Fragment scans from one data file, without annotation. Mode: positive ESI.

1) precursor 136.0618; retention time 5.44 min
productMz = [119.0355, 136.0618]
rel = [1, 100]

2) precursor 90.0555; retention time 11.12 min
productMz = [70.0659, 72.0815]
rel = [4, 100]

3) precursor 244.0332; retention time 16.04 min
productMz = [82.0144, 100.0248, 161.9706, 179.9812, 180.9818, 197.9918, 202.9972, 221.0079, 226.1801]
rel = [11, 16, 4, 100, 6, 60, 21, 8, 6]
